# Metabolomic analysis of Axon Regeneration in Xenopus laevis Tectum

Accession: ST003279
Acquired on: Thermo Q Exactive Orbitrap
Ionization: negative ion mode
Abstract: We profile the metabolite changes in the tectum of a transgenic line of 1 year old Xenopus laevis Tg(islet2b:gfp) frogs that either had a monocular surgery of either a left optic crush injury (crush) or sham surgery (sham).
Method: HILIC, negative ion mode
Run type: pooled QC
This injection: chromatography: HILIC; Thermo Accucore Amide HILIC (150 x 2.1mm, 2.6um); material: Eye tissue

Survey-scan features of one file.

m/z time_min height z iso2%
104.9527 9.01 3.4e3 - -
192.9284 9.01 1.5e3 - -
326.9038 9.01 1.4e3 - -
171.8704 9.01 1.4e3 - -
260.9165 9.01 9.6e2 - -
162.8347 9.01 8.7e2 - -
181.8993 9.01 8.6e2 - -
152.8828 9.01 8.1e2 - -
220.8710 9.01 6.9e2 - -
162.9817 9.01 5.2e2 - -
258.0468 9.01 5.1e2 - -
466.9388 9.01 4.9e2 - -
249.8874 9.01 4.8e2 - -
245.9474 9.01 4.7e2 - -
80.9736 9.03 1.8e4 - -
87.7266 9.03 6.4e2 - -
169.8733 9.06 1.5e3 - -
255.8223 9.06 9.5e2 - -
257.8194 9.06 9.1e2 - -
400.9097 9.06 5.0e2 - -
82.9529 9.08 9.6e3 - -
228.9028 9.08 1.4e3 - -
230.8998 9.08 1.2e3 - -
154.9179 9.08 8.9e2 - -
116.9714 9.08 8.9e2 - -
182.0220 9.08 8.7e2 - -
135.0749 9.08 8.7e2 - -
238.8583 9.08 5.6e2 - -
174.8279 9.08 3.5e2 - -
325.1847 9.11 6.7e2 - -
90.9793 9.11 6.6e2 - -
789.4808 9.14 8.1e2 - -
92.0058 9.16 1.7e4 - -
92.9268 9.16 6.3e3 - -
218.0933 9.16 5.1e3 - -
119.0339 9.16 4.4e3 - -
84.9500 9.16 4.0e3 - -
94.9239 9.16 3.8e3 - -
89.0232 9.16 3.0e3 - -
158.9903 9.16 3.0e3 - -
96.9589 9.16 2.8e3 - -
75.0075 9.16 2.0e3 - -
88.0028 9.16 1.1e3 - -
188.9327 9.16 9.9e2 - -
91.0258 9.16 9.7e2 - -
218.9342 9.16 9.3e2 - -
250.8843 9.16 9.2e2 - -
296.8906 9.16 8.2e2 - -
249.9420 9.16 7.6e2 - -
68.9944 9.16 7.3e2 - -
170.8719 9.16 6.5e2 - -
135.0290 9.16 6.3e2 - -
262.9031 9.16 6.2e2 - -
237.8614 9.16 5.9e2 - -
236.0959 9.16 5.6e2 - -
421.2272 9.19 2.6e3 - -
250.1118 9.19 5.5e2 - -
132.8669 9.21 1.2e4 - -
128.9586 9.21 7.0e3 - -
87.7217 9.21 8.0e2 - -
91.8757 9.27 5.5e2 - -
87.7226 9.29 8.9e2 - -
105.0182 9.32 1.1e4 - -
190.9280 9.32 9.0e3 - -
134.8639 9.32 7.6e3 - -
127.0003 9.32 5.5e3 - -
140.9851 9.32 2.1e3 - -
210.9314 9.32 2.1e3 - -
142.9953 9.32 1.0e3 - -
232.9147 9.32 9.9e2 - -
284.9250 9.32 9.5e2 - -
256.9593 9.32 8.6e2 - -
157.0111 9.32 8.0e2 - -
138.9200 9.32 5.7e2 - -
167.9310 9.34 1.2e3 - -
144.9909 9.34 6.3e2 - -
236.0960 9.34 4.0e2 - -
136.8621 9.39 4.3e3 - -
187.8605 9.39 3.6e3 - -
146.9377 9.39 1.7e3 - -
194.9148 9.39 1.4e3 - -
135.9700 9.39 1.2e3 - -
188.9326 9.39 9.3e2 - -
138.8592 9.39 8.7e2 - -
82.9529 9.42 7.2e3 - -
182.8961 9.42 1.4e3 - -
207.8364 9.42 1.1e3 - -
186.1031 9.42 1.1e3 - -
174.9911 9.42 1.0e3 - -
789.5265 9.42 9.9e2 - -
228.9940 9.42 8.5e2 - -
87.7259 9.42 8.1e2 - -
145.9408 9.42 5.6e2 - -
235.9260 9.42 5.1e2 - -
254.9171 9.42 4.3e2 - -
208.0644 9.44 1.9e4 1 39
132.8669 9.44 1.5e4 - -
248.9606 9.44 1.1e4 1 -
134.8639 9.44 1.1e4 - -
170.8702 9.44 1.0e4 - -
128.9586 9.44 1.0e4 - -
226.9658 9.44 8.0e3 - -
158.8459 9.44 7.9e3 - -
127.0003 9.44 7.4e3 - -
235.0836 9.44 7.3e3 - -
174.9555 9.44 7.1e3 - -
170.9436 9.44 6.7e3 - -
218.0933 9.44 4.8e3 - -
107.9927 9.44 4.8e3 - -
180.8991 9.44 4.5e3 - -
129.9748 9.44 4.4e3 - -
161.8417 9.44 4.4e3 - -
204.9437 9.44 4.3e3 - -
148.9489 9.44 4.3e3 - -
189.9311 9.44 3.9e3 - -
196.9466 9.44 3.6e3 - -
421.2272 9.44 3.6e3 - -
158.9903 9.44 3.1e3 - -
136.8610 9.44 2.0e3 - -
150.9460 9.44 2.0e3 - -
189.8576 9.44 2.0e3 - -
168.8355 9.44 1.8e3 - -
332.9224 9.44 1.8e3 - -
162.9646 9.44 1.6e3 - -
172.8296 9.44 1.5e3 - -
218.9342 9.44 1.3e3 - -
215.0326 9.44 1.3e3 - -
212.9789 9.44 1.3e3 - -
148.0065 9.44 9.8e2 - -
136.9089 9.44 9.8e2 - -
196.0723 9.44 9.0e2 - -
194.9238 9.44 8.8e2 - -
325.1846 9.44 8.4e2 - -
398.9514 9.44 8.3e2 - -
87.7218 9.44 8.1e2 - -
262.9030 9.44 7.7e2 - -
197.9628 9.44 7.6e2 - -
142.9808 9.44 7.2e2 - -
87.7242 9.44 6.8e2 - -
325.9068 9.44 4.3e2 - -
108.9008 9.44 3.0e2 - -
158.9778 9.47 1.8e4 - -
82.9707 9.47 1.3e4 - -
172.8672 9.47 7.5e3 - -
221.0527 9.47 1.2e3 - -
400.9097 9.47 8.4e2 - -
160.8378 9.47 8.2e2 - -
186.9177 9.47 6.2e2 - -
87.7278 9.47 5.2e2 - -
244.0957 9.47 5.1e2 - -
635.7966 9.47 4.5e2 - -
228.9634 9.50 1.0e3 - -
263.9579 9.50 3.9e2 - -
789.5085 9.55 9.3e2 - -
208.0644 9.58 1.8e4 - -
92.0058 9.58 1.6e4 - -
119.0339 9.58 7.8e3 - -
235.0836 9.58 7.5e3 - -
93.0067 9.58 6.6e3 - -
94.9893 9.58 4.0e3 - -
158.9903 9.58 3.8e3 - -
256.0497 9.58 1.7e3 - -
265.1482 9.58 1.5e3 - -
344.9795 9.58 1.2e3 - -
206.9442 9.58 9.9e2 - -
142.9743 9.58 7.3e2 - -
140.9118 9.58 6.3e2 - -
158.9778 9.60 1.9e4 - -
132.8669 9.60 1.7e4 - -
248.9606 9.60 1.2e4 - -
128.9586 9.60 1.1e4 - -
210.0614 9.60 6.7e3 - -
421.2271 9.60 4.8e3 - -
180.9724 9.71 1.9e4 - -
128.8770 9.71 1.8e3 - -
248.9606 9.76 1.1e4 - -
208.9343 9.76 1.1e4 - -
226.9659 9.76 9.8e3 - -
172.8673 9.76 8.3e3 - -
170.9436 9.76 8.2e3 - -
134.8651 9.76 7.9e3 - -
148.9489 9.76 7.0e3 - -
210.0615 9.76 6.8e3 - -
119.9459 9.76 5.8e3 - -
189.9311 9.76 4.4e3 - -
166.8325 9.76 4.4e3 - -
238.9317 9.76 4.3e3 - -
170.8326 9.76 4.3e3 - -
146.9651 9.76 4.3e3 - -
240.9817 9.76 3.9e3 - -
104.9527 9.76 3.9e3 - -
210.9313 9.76 3.6e3 - -
216.9370 9.76 3.0e3 - -
294.9538 9.76 3.0e3 - -
194.9883 9.76 2.8e3 - -
164.9266 9.76 2.8e3 - -
168.8356 9.76 2.8e3 - -
105.9593 9.76 2.6e3 - -
218.9632 9.76 2.6e3 - -
264.9347 9.76 2.6e3 - -
